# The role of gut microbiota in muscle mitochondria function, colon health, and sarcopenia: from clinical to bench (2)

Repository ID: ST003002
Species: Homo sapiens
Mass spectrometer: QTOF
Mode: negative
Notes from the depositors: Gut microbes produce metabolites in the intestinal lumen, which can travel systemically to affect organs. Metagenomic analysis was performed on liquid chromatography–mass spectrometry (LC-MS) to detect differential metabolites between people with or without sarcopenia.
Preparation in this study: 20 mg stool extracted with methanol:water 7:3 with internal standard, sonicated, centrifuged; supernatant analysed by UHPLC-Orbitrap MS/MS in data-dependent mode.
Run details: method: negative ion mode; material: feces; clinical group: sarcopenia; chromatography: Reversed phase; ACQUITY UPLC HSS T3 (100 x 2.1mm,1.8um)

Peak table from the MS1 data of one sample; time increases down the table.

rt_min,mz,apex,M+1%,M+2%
0.19,379.919,3.0e2,-,-
0.20,628.870,3.8e2,-,-
0.31,190.944,4.2e2,-,-
0.36,447.916,3.0e2,-,-
0.41,103.977,3.1e2,-,-
0.46,628.871,3.0e2,-,-
0.52,197.962,3.2e2,-,-
0.53,605.884,3.1e2,-,-
0.57,628.871,3.3e2,-,-
0.61,103.977,3.0e2,-,-
0.68,291.988,1.4e3,-,-
0.68,365.030,1.1e3,-,-
0.68,176.981,1.1e3,-,-
0.68,230.076,9.0e2,-,-
0.68,162.940,8.8e2,-,-
0.68,318.051,7.0e2,-,-
0.69,463.008,1.3e3,-,-
0.69,287.109,1.0e3,-,-
0.70,159.966,1.6e3,-,-
0.70,320.997,1.1e3,-,-
0.70,223.020,1.1e3,-,-
0.70,116.973,9.5e2,-,-
0.70,707.095,6.2e2,-,-
0.70,132.947,5.8e2,-,-
0.70,383.004,5.8e2,-,-
0.71,243.075,1.6e3,-,-
0.71,434.947,1.4e3,-,-
0.71,238.994,1.2e3,-,-
0.71,352.945,1.2e3,-,-
0.71,122.072,3.5e2,-,-
0.71,317.146,1.3e3,-,-
0.71,181.072,4.3e2,-,-
0.71,101.002,3.9e2,-,-
0.71,412.875,3.8e2,-,-
0.71,281.247,3.2e2,-,-
0.72,154.062,1.5e3,-,-
0.72,98.957,9.1e2,-,-
0.72,469.203,6.2e2,-,-
0.72,479.197,5.0e2,-,-
0.72,451.191,3.3e2,-,-
0.73,214.049,9.6e2,-,-
0.73,330.878,8.9e2,-,-
0.73,316.115,7.2e2,-,-
0.73,352.854,6.0e2,-,-
0.73,982.987,5.3e2,-,-
0.73,495.111,4.7e2,-,-
0.73,286.103,4.5e2,-,-
0.73,323.144,3.7e2,-,-
0.74,176.056,1.5e3,-,-
0.74,242.034,1.2e3,-,-
0.74,182.013,1.2e3,-,-
0.74,240.018,9.2e2,-,-
0.74,150.971,9.0e2,-,-
0.74,236.077,8.5e2,-,-
0.74,206.067,8.1e2,-,-
0.74,115.004,8.1e2,-,-
0.74,280.103,6.8e2,-,-
0.74,266.088,6.5e2,-,-
0.74,437.139,6.5e2,-,-
0.74,122.975,6.0e2,-,-
0.74,238.981,5.5e2,-,-
0.74,565.116,5.2e2,-,-
0.74,248.076,5.1e2,-,-
0.74,192.051,4.6e2,-,-
0.75,311.061,1.6e3,-,-
0.75,231.037,1.5e3,-,-
0.75,259.939,1.3e3,-,-
0.75,276.937,1.1e3,-,-
0.75,308.098,8.5e2,-,-
0.75,239.077,8.1e2,-,-
0.75,226.039,7.6e2,-,-
0.75,225.007,7.3e2,-,-
0.75,127.015,6.9e2,-,-
0.75,239.034,6.1e2,-,-
0.75,222.008,6.0e2,-,-
0.75,223.045,5.7e2,-,-
0.75,321.083,4.6e2,-,-
0.75,204.051,4.4e2,-,-
0.75,233.984,3.7e2,-,-
0.76,237.061,1.6e3,-,-
0.76,181.018,1.5e3,-,-
0.76,152.002,1.5e3,-,-
0.76,186.051,1.1e3,-,-
0.76,209.066,1.0e3,-,-
0.76,311.098,9.3e2,-,-
0.76,303.071,7.9e2,-,-
0.76,167.013,7.7e2,-,-
0.76,81.954,6.8e2,-,-
0.76,285.029,6.0e2,-,-
0.76,297.083,3.2e2,-,-
0.76,104.036,1.2e3,-,-
0.76,283.032,1.1e3,-,-
0.76,281.978,8.5e2,-,-
0.76,269.088,7.3e2,-,-
0.76,145.063,6.2e2,-,-
0.77,178.072,1.1e3,-,-
0.77,181.071,1.0e3,-,-
0.77,266.005,6.6e2,-,-
0.77,162.077,5.8e2,-,-
0.77,211.081,5.7e2,-,-
0.78,221.984,1.4e3,-,-
0.78,203.024,1.0e3,-,-
0.78,299.003,8.3e2,-,-
0.78,218.040,7.6e2,-,-
0.78,206.010,6.9e2,-,-
0.78,366.139,6.3e2,-,-
0.78,217.003,5.6e2,-,-
0.78,186.017,4.9e2,-,-
0.79,317.146,1.3e3,-,-
0.79,126.057,7.3e2,-,-
0.79,306.119,6.5e2,-,-
0.79,388.065,5.7e2,-,-
0.79,981.015,4.5e2,-,-
0.79,416.108,4.0e2,-,-
0.80,274.140,1.3e3,-,-
0.80,167.083,1.1e3,-,-
0.80,147.067,7.2e2,-,-
0.80,223.138,7.1e2,-,-
0.80,256.058,6.5e2,-,-
0.80,376.161,6.4e2,-,-
0.80,195.087,6.0e2,-,-
0.80,234.098,6.0e2,-,-
0.80,83.014,5.9e2,-,-
0.80,257.124,5.7e2,-,-
0.80,240.087,4.6e2,-,-
0.80,228.063,4.4e2,-,-
0.80,122.025,3.9e2,-,-
0.80,253.119,3.8e2,-,-
0.81,281.087,1.5e3,-,-
0.81,85.030,1.4e3,-,-
0.81,146.082,1.4e3,-,-
0.81,184.062,1.3e3,-,-
0.81,295.102,1.3e3,-,-
0.81,149.046,1.1e3,-,-
0.81,138.056,1.0e3,-,-
0.81,144.066,1.0e3,-,-
0.81,124.041,9.7e2,-,-
0.81,222.098,9.4e2,-,-
0.81,198.077,8.6e2,-,-
0.81,288.111,8.6e2,-,-
0.81,325.111,8.2e2,-,-
0.81,185.093,8.1e2,-,-
0.81,228.089,7.1e2,-,-
0.81,140.072,6.6e2,-,-
0.81,304.104,6.4e2,-,-
0.81,73.030,6.3e2,-,-
0.81,247.130,5.5e2,-,-
0.81,324.129,5.0e2,-,-
0.81,299.135,4.8e2,-,-
0.81,276.108,4.7e2,-,-
0.81,81.047,4.6e2,-,-
0.81,244.166,4.6e2,-,-
0.81,176.093,3.9e2,-,-
0.81,335.145,3.7e2,-,-
0.81,173.061,1.5e3,-,-
0.81,144.103,1.5e3,-,-
0.81,187.108,1.3e3,-,-
0.81,220.082,1.2e3,-,-
0.81,253.092,1.2e3,-,-
0.81,217.119,1.1e3,-,-
0.81,334.074,9.1e2,-,-
0.81,215.104,7.9e2,-,-
0.81,188.093,7.2e2,-,-
0.81,258.104,7.2e2,-,-
0.81,428.140,6.0e2,-,-
0.81,433.181,5.8e2,-,-
0.81,123.056,5.2e2,-,-
0.81,451.191,5.1e2,-,-
0.81,124.051,4.6e2,-,-
0.81,322.113,4.3e2,-,-
0.81,385.133,3.7e2,-,-
0.81,136.041,3.4e2,-,-
0.82,164.986,1.3e3,-,-
0.82,383.119,1.1e3,-,-
0.82,448.113,1.1e3,-,-
0.82,84.046,9.6e2,-,-
0.82,470.150,8.3e2,-,-
0.82,454.156,5.9e2,-,-
0.82,492.138,5.8e2,-,-
0.82,484.167,5.5e2,-,-
0.82,412.144,5.0e2,-,-
0.82,367.084,3.4e2,-,-
0.82,382.133,3.3e2,-,-
0.83,94.031,1.5e3,-,-
0.83,108.046,9.3e2,-,-
0.83,114.020,9.1e2,-,-
0.83,223.081,9.0e2,-,-
0.83,182.046,6.0e2,-,-
0.83,452.139,5.9e2,-,-
0.83,466.157,5.2e2,-,-
0.83,299.086,5.2e2,-,-
0.83,302.134,4.8e2,-,-
0.83,156.031,4.7e2,-,-
0.83,206.068,4.6e2,-,-
0.83,157.014,4.3e2,-,-
0.83,103.004,4.0e2,-,-
0.83,542.170,3.9e2,-,-
0.83,332.098,3.5e2,-,-
0.84,359.075,1.6e3,-,-
0.84,131.035,1.4e3,-,-
